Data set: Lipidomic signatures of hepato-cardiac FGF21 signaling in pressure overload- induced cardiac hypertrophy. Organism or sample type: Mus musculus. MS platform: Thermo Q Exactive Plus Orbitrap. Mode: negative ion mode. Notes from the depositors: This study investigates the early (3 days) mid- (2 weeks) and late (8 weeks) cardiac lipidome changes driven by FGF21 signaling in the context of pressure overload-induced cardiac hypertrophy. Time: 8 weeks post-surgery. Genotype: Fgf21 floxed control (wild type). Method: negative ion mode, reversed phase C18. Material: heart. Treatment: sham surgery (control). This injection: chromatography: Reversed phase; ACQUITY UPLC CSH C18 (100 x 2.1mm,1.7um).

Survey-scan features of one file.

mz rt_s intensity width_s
248.826 556 2.6e5 15
820.587 556 2.4e5 9
258.901 556 2.1e5 13
235.145 556 7.1e4 55
215.845 556 6.9e4 12
423.008 556 6.1e4 27
792.576 556 3.5e5 6
201.858 556 3.4e5 17
334.856 556 2.9e5 14
242.823 556 2.6e5 15
333.857 556 2.3e5 15
330.858 556 2.2e5 15
335.857 556 1.5e5 16
200.850 556 1.1e5 10
840.619 556 9.9e4 40
415.022 556 8.6e4 23
156.065 556 6.9e4 27
431.016 556 6.6e4 48
235.109 556 6.3e4 47
543.047 556 6.0e4 61
427.021 556 5.9e4 25
180.889 556 5.9e4 34
818.572 558 9.6e4 9
198.903 559 2.0e5 7
353.025 559 6.0e4 26
245.895 560 3.5e5 8
183.916 560 1.5e5 10
243.906 560 1.2e5 13
212.910 560 1.2e5 15
216.853 560 1.1e5 12
342.856 560 9.0e4 15
228.905 560 8.7e4 11
212.997 560 8.3e4 22
770.572 560 8.0e4 11
180.972 560 7.9e4 14
226.909 560 7.2e4 7
341.858 560 7.1e4 14
202.856 560 7.0e4 21
171.884 560 6.5e4 8
868.609 560 1.6e5 10
227.907 560 1.1e5 10
217.878 560 1.0e5 9
359.846 560 9.4e4 12
207.004 560 6.6e4 55
209.003 560 6.3e4 19
182.918 560 6.2e4 7
308.998 560 6.0e4 23
726.546 562 6.3e4 8
238.932 562 5.8e4 15
834.603 563 1.8e5 12
1141.844 563 1.8e5 44
162.887 563 6.9e4 18
455.014 563 6.0e4 77
819.596 564 3.3e5 20
161.888 564 6.2e4 23
712.530 564 1.6e5 11
321.018 564 7.0e4 53
397.031 564 6.1e4 20
994.586 566 6.1e4 7
483.009 567 6.2e4 19
178.857 567 2.3e5 6
844.596 567 1.1e5 33
495.029 567 6.9e4 44
897.599 567 6.2e4 9
327.181 567 6.1e4 84
182.986 567 6.0e4 60
210.848 568 1.6e5 5
235.000 568 6.5e4 182
315.008 568 6.2e4 16
399.010 568 5.9e4 85
883.617 570 1.5e5 12
211.849 570 1.0e5 20
1044.857 570 1.0e5 25
184.858 570 8.6e4 18
230.988 570 7.5e4 30
493.013 570 7.1e4 14
1487.090 570 6.6e4 5
177.859 570 3.3e5 17
176.858 570 1.8e5 5
917.421 570 1.7e5 8
1142.847 570 1.4e5 44
174.955 570 1.1e5 264
922.424 570 9.4e4 7
474.286 570 8.3e4 24
349.013 570 6.8e4 7
858.461 570 6.6e4 5
363.029 570 6.3e4 18
507.028 570 5.9e4 20
891.469 571 3.4e5 14
838.597 571 3.2e5 13
920.420 571 2.0e5 8
214.851 571 1.7e5 15
850.469 571 1.2e5 9
914.422 571 7.3e4 7
527.035 571 6.6e4 81
643.041 571 6.6e4 89
449.007 571 6.4e4 11
655.024 571 6.3e4 9
1028.870 572 2.5e5 14
752.552 572 1.3e5 11
820.601 572 8.0e4 18
1008.903 572 7.9e4 13
906.461 572 6.4e4 6
619.041 573 8.7e4 7
872.476 574 3.2e5 9
293.180 574 9.0e4 22
701.584 574 8.3e4 12
481.333 574 8.2e4 10
657.057 574 6.5e4 83
537.039 574 6.1e4 11
481.013 574 6.0e4 8
842.533 575 2.7e5 14
182.856 575 1.8e5 15
1029.873 575 1.2e5 14
509.044 575 6.8e4 6
327.233 575 6.8e4 10
729.616 576 3.3e5 17
922.476 576 2.9e5 16
769.560 576 2.7e5 12
179.859 576 2.3e5 16
182.861 576 2.3e5 17
206.850 576 1.9e5 18
210.848 576 1.7e5 7
582.530 576 1.6e5 23
650.447 576 1.5e5 6
159.978 576 1.3e5 14
1326.072 576 1.1e5 5
775.252 576 9.4e4 6
709.647 576 7.9e4 24
773.045 576 7.6e4 5
317.006 576 7.1e4 13
623.054 576 6.8e4 18
601.031 576 6.2e4 25
174.860 576 3.3e5 16
900.486 576 1.2e5 5
212.845 576 8.2e4 14
160.973 576 7.9e4 85
1007.898 577 8.5e4 15
211.846 577 7.5e4 16
1027.867 578 3.6e5 16
725.642 578 2.9e5 19
159.974 578 2.8e5 233
781.558 578 2.6e5 7
209.849 578 2.0e5 18
176.858 578 1.8e5 9
843.535 578 1.6e5 14
208.848 578 1.3e5 8
161.912 578 1.3e5 45
179.856 578 1.3e5 15
214.846 578 1.2e5 16
726.402 578 1.2e5 9
1327.075 578 9.7e4 8
1143.850 578 8.7e4 44
1086.724 578 7.8e4 11
265.011 578 7.4e4 10
181.856 578 7.2e4 14
178.858 579 3.7e5 15
550.521 579 1.9e5 8
586.498 579 1.5e5 6
180.855 579 1.3e5 17
1131.730 579 1.1e5 8
156.980 579 1.1e5 165
413.026 579 8.1e4 8
623.034 579 7.2e4 13
913.445 579 6.7e4 4
224.998 579 5.9e4 50
181.086 579 5.8e4 13
212.849 580 3.1e5 18
1245.706 580 1.0e5 9
722.402 580 8.2e4 6
1044.857 580 7.6e4 13
206.878 580 7.5e4 43
563.016 580 6.0e4 17
326.188 580 2.5e5 122
728.402 580 1.3e5 9
904.482 580 1.1e5 9
727.403 580 1.0e5 7
725.402 580 8.9e4 11
253.119 580 7.5e4 67
209.880 580 6.5e4 47
611.034 580 6.1e4 24
584.527 581 1.0e5 7
209.004 581 6.3e4 40
953.485 583 1.3e5 8
332.998 583 6.2e4 48
628.553 585 6.8e4 9
511.040 585 6.5e4 65
807.565 586 1.8e5 10
267.006 586 7.3e4 86
791.601 587 3.1e5 18
221.878 587 1.5e5 210
206.988 587 6.9e4 31
565.049 587 5.8e4 28
274.896 588 7.4e4 37
264.991 588 6.2e4 40
1236.804 588 5.9e4 9
792.604 589 8.4e4 19
228.905 589 6.9e4 36
231.005 589 6.5e4 110
1235.801 590 7.9e4 10
